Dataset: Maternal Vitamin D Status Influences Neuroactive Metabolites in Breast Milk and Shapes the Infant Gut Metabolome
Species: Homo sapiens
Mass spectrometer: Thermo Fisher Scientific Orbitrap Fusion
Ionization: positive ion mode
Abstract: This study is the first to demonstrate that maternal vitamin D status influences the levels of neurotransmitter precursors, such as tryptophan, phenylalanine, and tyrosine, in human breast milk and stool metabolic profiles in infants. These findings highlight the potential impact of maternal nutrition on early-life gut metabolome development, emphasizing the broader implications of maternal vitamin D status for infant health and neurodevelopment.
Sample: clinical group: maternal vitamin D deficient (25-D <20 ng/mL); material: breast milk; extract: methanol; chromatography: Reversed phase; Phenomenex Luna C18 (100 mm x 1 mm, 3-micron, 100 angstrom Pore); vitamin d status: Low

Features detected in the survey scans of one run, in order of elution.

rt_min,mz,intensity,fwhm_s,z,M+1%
11.30,251.0001,1.9e4,9,-,-
11.30,311.1335,1.7e4,6,-,-
11.30,230.1387,1.7e4,8,-,-
11.30,159.9618,1.7e4,18,-,-
11.30,253.1434,1.5e4,10,-,-
11.30,521.1352,1.5e4,6,-,-
11.30,157.0859,1.5e4,79,-,-
11.30,271.0501,1.3e4,6,-,-
11.31,229.0032,8.3e4,9,-,-
11.31,201.0083,4.0e4,8,-,-
11.31,146.9613,3.6e4,577,-,-
11.31,111.9684,3.3e4,291,-,-
11.31,328.1601,2.9e4,6,-,-
11.31,371.2950,2.8e4,5,-,-
11.31,371.2613,2.0e4,9,-,-
11.31,165.9829,1.6e4,10,-,-
11.31,221.1172,1.5e4,5,-,-
11.31,119.9571,1.3e4,25,-,-
11.32,371.3366,4.6e4,3,-,-
11.32,114.9671,1.7e4,8,-,-
11.32,427.3610,1.2e4,37,-,-
11.32,176.0134,1.2e4,66,-,-
11.33,371.3001,9.8e4,3,1,23
11.34,156.9660,4.0e4,329,-,-
11.34,143.0396,2.1e4,323,-,-
11.34,371.2856,2.0e4,4,-,-
11.34,197.1284,1.9e4,5,-,-
11.34,242.9824,1.9e4,229,-,-
11.34,223.0963,1.6e4,12,-,-
11.34,287.9800,1.2e4,5,-,-
11.35,236.9386,3.4e4,305,-,-
11.35,171.9930,2.7e4,290,-,-
11.35,155.9936,1.7e4,26,-,-
11.35,173.0808,1.4e4,4,-,-
11.35,383.2788,1.3e4,7,-,-
11.36,371.3674,1.6e4,10,-,-
11.40,260.1856,6.2e4,7,1,15
11.40,371.2644,1.7e4,6,-,-
11.40,371.3582,1.4e4,20,-,-
11.41,428.2488,1.6e4,12,-,-
11.42,267.1438,1.7e4,13,-,-
11.42,284.1703,1.3e4,10,-,-
11.42,312.2016,2.3e4,11,-,-
11.42,456.2799,1.7e4,8,-,-
11.42,268.2118,1.4e4,9,-,-
11.42,371.4008,1.1e4,15,-,-
11.43,371.3006,7.8e4,7,-,-
11.43,411.2223,1.6e4,12,-,-
11.45,341.1806,2.9e4,9,-,-
11.45,358.2073,3.5e4,8,-,-
11.45,371.3490,1.6e4,17,-,-
11.46,386.2382,3.0e4,9,-,-
11.46,223.1540,2.3e4,14,-,-
11.51,165.9829,1.2e4,12,-,-
11.51,277.1281,1.3e4,9,-,-
11.52,287.0808,2.1e4,12,-,-
11.54,371.3003,8.2e4,7,-,-
11.54,342.2486,5.7e4,9,1,14
11.54,371.2867,1.3e4,19,-,-
11.55,314.2173,2.5e4,9,-,-
11.56,297.1907,5.2e4,10,1,13
11.57,156.0478,1.3e4,22,-,-
11.58,393.2092,6.5e4,9,1,20
11.58,409.1832,2.5e4,9,1,22
11.59,418.2906,1.5e4,9,-,-
11.61,213.0771,1.2e4,7,-,-
11.63,430.2432,1.5e4,7,-,-
11.64,171.1014,1.4e4,5,-,-
11.65,371.2883,1.7e4,3,-,-
11.65,377.1452,1.3e4,8,-,-
11.67,372.1864,2.6e4,9,-,-
11.68,472.2746,1.5e4,11,-,-
11.68,455.2482,1.2e4,12,-,-
11.69,355.1600,1.6e4,10,-,-
11.71,371.2874,1.2e4,19,-,-
11.72,217.1071,3.5e4,11,-,-
11.72,500.3059,1.6e4,8,-,-
11.73,371.3484,1.6e4,6,-,-
11.73,371.2767,1.1e4,6,-,-
11.75,371.3006,8.2e4,23,1,23
11.76,402.2332,2.7e4,9,-,-
11.76,430.2642,2.5e4,8,-,-
11.77,385.2065,2.2e4,8,-,-
11.77,173.0808,1.2e4,7,-,-
11.84,171.1015,1.2e4,3,-,-
11.84,437.2353,5.7e4,8,1,21
11.84,453.2092,1.9e4,9,-,-
11.84,328.1966,1.6e4,12,-,-
11.84,165.9829,1.2e4,9,-,-
11.84,215.1253,1.2e4,11,-,-
11.85,371.4024,1.4e4,16,-,-
11.85,311.1699,1.3e4,9,-,-
11.85,372.3034,1.3e4,3,-,-
11.86,356.2280,1.8e4,13,-,-
11.87,358.2437,4.9e4,8,1,17
11.87,105.0336,2.1e4,8,-,-
11.88,180.0655,9.6e4,10,1,11
11.88,386.2746,3.9e4,10,-,-
11.88,171.1015,1.2e4,3,-,-
11.89,341.2169,4.9e4,8,1,16
11.89,267.1801,4.0e4,12,1,17
11.89,312.2379,2.8e4,13,-,-
11.89,371.3666,2.2e4,10,-,-
11.90,193.1435,1.5e4,22,-,-
11.90,372.3012,1.4e4,10,-,-
11.91,118.0651,1.6e4,14,-,-
11.94,499.2742,1.3e4,10,-,-
11.95,173.0806,1.3e4,9,-,-
11.96,516.3008,1.2e4,10,-,-
11.97,371.3005,8.1e4,8,-,-
11.99,544.3320,1.2e4,7,-,-
12.00,416.2124,3.2e4,8,-,-
12.01,399.1858,2.0e4,9,-,-
12.03,372.3031,1.8e4,12,-,-
12.03,324.2016,1.4e4,8,-,-
12.03,186.1489,1.4e4,26,-,-
12.03,171.1015,1.2e4,9,-,-
12.04,446.2592,2.8e4,9,-,-
12.04,371.3635,1.8e4,4,-,-
12.07,429.2327,2.1e4,9,-,-
12.07,474.2903,1.7e4,11,-,-
12.09,165.9829,1.4e4,15,-,-
12.10,371.2639,1.8e4,30,-,-
12.11,481.2613,4.7e4,8,-,-
12.11,201.9757,1.3e4,18,-,-
12.11,460.2829,8.5e4,8,1,16
12.11,497.2353,1.5e4,7,-,-
12.11,257.1033,1.2e4,7,-,-
12.15,372.3012,1.3e4,13,-,-
12.16,385.2429,4.9e4,9,1,18
12.16,430.3007,3.2e4,9,1,21
12.17,116.1070,4.9e4,27,-,-
12.17,402.2694,4.2e4,9,-,-
12.17,371.2923,1.9e4,4,-,-
12.19,372.2227,1.3e4,15,-,-
12.19,560.3267,1.2e4,12,-,-
12.19,371.3681,2.1e4,7,-,-
12.20,371.3006,7.5e4,10,1,24
12.21,341.2169,1.3e4,9,-,-
12.22,165.9829,1.4e4,25,-,-
12.22,355.1963,1.2e4,12,-,-
12.22,311.2063,5.2e4,11,1,19
12.22,328.2328,3.9e4,16,1,20
12.22,358.2437,1.7e4,8,-,-
12.22,400.2538,1.6e4,12,-,-
12.23,356.2643,4.3e4,10,-,-
12.25,190.0499,4.9e4,9,-,-
12.27,460.2383,2.4e4,9,-,-
12.27,371.3404,2.0e4,11,-,-
12.28,443.2118,1.7e4,9,-,-
12.28,522.3376,1.5e4,9,-,-
12.28,333.1883,1.2e4,10,-,-
12.29,473.2587,2.4e4,9,-,-
12.29,171.1016,1.5e4,53,-,-
12.30,490.2851,2.9e4,10,1,33
12.30,518.3164,2.2e4,9,-,-
12.30,186.2216,1.4e4,9,-,-
12.30,541.2613,1.3e4,9,-,-
12.31,525.2874,3.6e4,8,-,-
12.33,371.3640,1.8e4,9,-,-
12.34,371.3443,1.9e4,5,-,-
12.36,371.3006,7.9e4,19,1,21
12.37,232.0274,1.7e4,12,-,-
12.38,474.3267,2.5e4,8,-,-
12.38,371.3686,1.3e4,5,-,-
12.39,446.2955,3.8e4,8,1,23
12.40,201.9757,1.3e4,16,-,-
12.41,429.2690,3.5e4,9,-,-
12.44,370.2433,1.4e4,14,-,-
12.44,231.1227,1.2e4,8,-,-
12.45,372.3021,1.5e4,7,-,-
12.45,371.3549,1.2e4,8,-,-
12.46,371.4021,1.2e4,11,-,-
12.47,371.2270,1.9e4,4,-,-
12.47,372.3034,1.8e4,4,-,-
12.47,371.3680,1.4e4,3,-,-
12.48,585.2871,1.1e4,7,-,-
12.49,355.2326,5.1e4,11,1,21
12.50,372.2591,5.5e4,13,-,-
12.50,534.3114,2.4e4,10,1,27
12.50,402.2693,1.4e4,7,-,-
12.50,400.2902,3.4e4,10,1,22
12.50,517.2847,2.2e4,8,1,23
12.50,385.2430,1.4e4,9,-,-
12.51,569.3134,2.6e4,7,1,34
12.51,371.3645,1.6e4,9,-,-
12.52,562.3423,1.5e4,11,-,-
12.53,371.2278,2.0e4,6,-,-
12.55,504.2643,1.7e4,8,-,-
12.55,487.2380,1.6e4,8,-,-
12.56,211.1441,1.2e4,8,-,-
12.61,150.0267,1.1e4,104,-,-
12.61,473.2951,2.7e4,9,1,26
12.61,372.3037,1.7e4,3,-,-
12.62,490.3216,2.9e4,9,1,24
12.62,518.3528,2.1e4,8,1,30
12.62,281.1958,1.8e4,15,-,-
12.64,371.3473,1.4e4,4,-,-
12.66,371.3006,7.7e4,6,-,-
12.66,636.4151,5.6e4,8,1,32
12.66,371.3348,5.1e4,2,-,-
12.66,296.1830,1.5e4,8,-,-
12.67,186.2216,1.2e4,12,-,-
12.68,591.3576,9.2e4,8,1,29
12.68,202.1258,1.2e4,50,-,-
12.69,371.2624,1.8e4,9,-,-
12.69,372.3012,1.7e4,14,-,-
12.69,326.2536,1.1e4,13,-,-
12.70,414.2695,1.2e4,16,-,-
12.71,578.3373,2.1e4,8,1,27
12.71,613.3394,1.5e4,10,-,-
12.72,561.3108,1.5e4,8,-,-
12.72,369.2118,1.3e4,14,-,-
12.74,399.2586,4.7e4,11,1,22
12.74,386.2383,1.5e4,13,-,-
12.75,416.2852,5.3e4,13,1,23
12.75,251.1489,1.3e4,12,-,-
12.75,446.2955,1.2e4,8,-,-
12.75,548.2905,1.3e4,9,-,-
12.75,371.2667,1.3e4,5,-,-
12.77,444.3163,3.0e4,10,1,23
12.80,562.3789,1.6e4,9,-,-
12.81,371.4015,1.1e4,20,-,-
12.82,517.3212,2.4e4,10,1,29
12.83,318.1960,6.1e4,9,-,-
12.83,272.0427,1.6e4,8,-,-
12.83,635.3837,2.6e4,8,1,40
12.83,534.3477,2.6e4,9,1,28
12.83,269.0344,1.5e4,9,-,-
12.84,270.0423,2.1e4,7,-,-
12.84,371.3679,1.5e4,5,-,-
12.85,318.6978,2.2e4,9,-,-
12.85,371.3481,1.5e4,14,-,-
12.87,363.2536,1.5e4,16,-,-
12.90,371.3004,7.9e4,5,1,18
12.90,180.0672,1.4e4,10,-,-
12.90,622.3634,1.3e4,9,-,-
12.91,177.1274,1.7e4,8,-,-
12.91,371.2267,1.9e4,4,-,-
12.92,172.1332,1.8e4,26,-,-
12.92,342.2487,1.3e4,15,-,-
12.93,323.0535,1.9e4,7,-,-
12.94,168.0736,3.3e4,7,-,-
12.94,280.0266,1.5e4,8,-,-
12.94,201.9757,1.3e4,33,-,-
12.94,185.0808,6.5e4,8,1,13
12.94,139.0754,5.7e4,9,-,-
12.94,325.2220,2.5e4,14,-,-
12.95,325.0242,2.9e4,7,-,-
12.95,370.2798,1.9e4,13,-,-
12.95,461.3144,1.3e4,13,-,-
12.95,282.0270,1.3e4,7,-,-
12.96,443.2846,4.2e4,10,-,-
12.96,488.3423,2.8e4,9,1,22
12.96,561.3472,1.9e4,8,-,-
12.97,430.2643,1.2e4,11,-,-
12.98,340.2092,4.6e4,8,-,-
12.99,460.3111,4.5e4,11,-,-
13.00,371.2880,1.7e4,7,-,-
13.00,348.7225,1.6e4,9,-,-
13.00,340.7110,2.1e4,6,-,-
13.00,578.3736,1.8e4,9,-,-
13.03,371.3006,8.3e4,12,-,-
13.05,209.0937,2.1e4,39,-,-
13.06,371.2925,2.4e4,5,-,-
13.06,165.9829,1.5e4,38,-,-
13.11,362.7244,1.1e4,10,-,-
13.13,370.7354,1.6e4,7,2,34
13.13,362.2226,3.2e4,8,-,-
13.13,534.3477,1.2e4,10,-,-
13.14,504.3372,4.7e4,11,1,21
13.14,369.2484,3.3e4,13,1,19
13.14,372.3038,2.2e4,10,-,-
13.16,487.3108,3.5e4,10,1,26
13.16,371.3632,1.9e4,10,-,-
13.16,532.3685,2.1e4,7,1,36
13.18,386.2746,2.6e4,14,1,22
13.18,414.3059,1.8e4,13,-,-
13.18,369.3190,1.3e4,5,-,-
13.18,325.2274,1.2e4,7,-,-
13.18,185.1172,1.2e4,14,-,-
13.20,371.2637,1.6e4,23,-,-
13.20,232.1696,1.6e4,10,-,-
13.23,274.0380,1.8e4,13,-,-
13.25,384.2351,1.8e4,9,-,-
13.28,219.0991,2.3e4,9,-,-
13.28,371.3678,1.9e4,4,-,-
13.28,171.1016,1.2e4,19,-,-
13.28,149.0710,1.2e4,9,-,-
13.29,257.1747,1.8e4,10,-,-
13.30,267.1590,2.4e4,11,-,-
13.30,293.1958,2.2e4,10,-,-
13.30,239.1641,2.0e4,11,-,-
13.31,147.0804,8.6e4,15,1,11
13.31,201.9757,1.3e4,14,-,-
13.32,179.1067,7.7e4,15,-,-
13.32,273.1672,3.4e4,12,-,-
13.32,296.2431,3.2e4,12,-,-
13.32,576.3943,1.6e4,9,-,-
13.33,369.3190,1.2e4,7,-,-
13.34,548.3634,3.1e4,12,1,33
13.34,296.0341,1.5e4,11,-,-
13.36,531.3369,3.1e4,11,1,31
13.37,371.3624,1.5e4,4,-,-
13.37,372.3036,1.6e4,5,-,-
13.38,430.3007,3.3e4,14,-,-
13.38,458.3320,1.5e4,11,-,-
13.39,413.2743,2.9e4,13,-,-
13.39,171.1016,1.2e4,8,-,-
13.43,114.0734,3.2e4,99,-,-
13.43,371.3999,1.3e4,5,-,-
13.43,400.2538,1.2e4,25,-,-
13.43,201.9756,1.2e4,3,-,-
13.43,245.1383,1.5e4,9,-,-
13.47,371.2273,1.9e4,7,-,-
13.47,265.1645,1.3e4,18,-,-
13.48,371.3675,1.5e4,15,-,-
13.49,592.3893,3.0e4,11,1,35
13.49,201.9757,1.3e4,12,-,-
13.52,575.3628,2.8e4,10,1,31
13.52,620.4204,1.1e4,11,-,-
13.53,295.2115,1.7e4,15,-,-
13.53,474.3268,3.4e4,14,1,25
13.53,131.0856,1.4e4,23,-,-
13.56,371.3007,7.5e4,11,-,-
13.56,157.1336,1.4e4,12,-,-
13.56,457.3003,3.0e4,12,-,-
13.56,502.3580,1.5e4,11,-,-
13.59,371.3007,8.1e4,17,1,24
13.59,217.1071,6.6e4,9,-,-
13.59,239.0890,2.4e4,9,-,-
13.59,150.0914,1.1e4,10,-,-
13.63,619.3887,2.0e4,10,1,29
13.64,636.4153,2.6e4,10,-,-
13.67,173.0808,1.8e4,15,-,-
13.68,294.1547,1.7e4,7,-,-
13.68,322.1859,1.5e4,7,-,-
13.70,277.1281,3.2e4,9,-,-
13.70,191.0914,1.4e4,8,-,-
13.70,371.4019,1.2e4,24,-,-
13.71,259.1176,1.9e4,9,-,-
13.71,371.3441,1.9e4,7,-,-
13.72,501.3264,2.6e4,13,-,-
13.72,299.1101,1.2e4,8,-,-
13.73,195.1016,5.1e4,14,-,-
13.73,149.0961,1.4e4,15,-,-
13.73,165.0481,2.9e4,14,-,-
13.73,546.3842,1.4e4,15,-,-
13.73,371.3650,1.3e4,8,-,-
13.74,240.1594,1.4e4,10,-,-
13.75,332.2118,1.8e4,9,2,45
13.76,518.3528,2.9e4,13,1,32
13.76,117.0699,5.9e4,18,1,10
13.76,212.1281,2.1e4,11,-,-
13.77,345.2271,1.6e4,10,-,-
13.79,372.3016,1.4e4,9,-,-
13.85,243.0876,1.7e4,7,-,-
13.86,590.4101,1.3e4,10,-,-
13.87,354.2249,1.4e4,10,2,56
13.87,562.3788,3.1e4,11,-,-
13.88,545.3525,2.6e4,14,1,29
13.88,287.2328,1.7e4,7,-,-
13.89,371.4017,1.2e4,3,-,-
13.90,371.3001,6.3e4,3,-,-
13.94,171.1016,1.4e4,17,-,-
13.95,211.0965,1.9e4,10,-,-
13.95,371.3004,7.6e4,9,1,25
13.97,286.0583,3.4e4,7,-,-
13.97,288.0538,1.3e4,8,-,-
13.97,284.0579,3.9e4,8,-,-
13.97,283.0501,3.7e4,7,-,-
14.00,606.4049,2.6e4,12,-,-
14.00,369.3192,1.2e4,13,-,-
14.01,589.3784,2.5e4,12,1,39
14.01,185.1172,1.3e4,40,-,-
14.02,219.1380,7.0e4,9,1,15
14.03,107.0704,1.3e4,77,-,-
14.03,371.2842,1.2e4,7,-,-
14.03,142.1226,1.5e4,47,-,-
14.04,372.3013,1.6e4,20,-,-
14.05,201.9757,1.6e4,48,-,-
14.05,444.3162,1.6e4,14,-,-
14.05,185.1148,1.4e4,17,-,-
14.05,634.4362,1.4e4,10,-,-
14.06,371.2275,1.8e4,11,-,-
14.06,427.2898,1.5e4,13,-,-
14.12,223.1329,3.8e4,18,1,18
14.13,165.0910,3.7e4,13,-,-
14.13,633.4043,2.0e4,12,1,33
14.14,371.3007,7.1e4,12,-,-
14.18,371.3678,1.5e4,2,-,-
14.18,371.2762,1.2e4,10,-,-
14.19,271.1176,2.6e4,10,-,-
14.19,229.1434,1.4e4,38,-,-
14.20,211.1329,3.2e4,11,1,19
14.20,253.1070,1.8e4,9,-,-
14.20,163.0390,1.6e4,14,-,-
14.21,488.3424,1.7e4,16,-,-
14.21,471.3158,1.7e4,12,-,-
14.22,235.1328,1.3e4,9,-,-
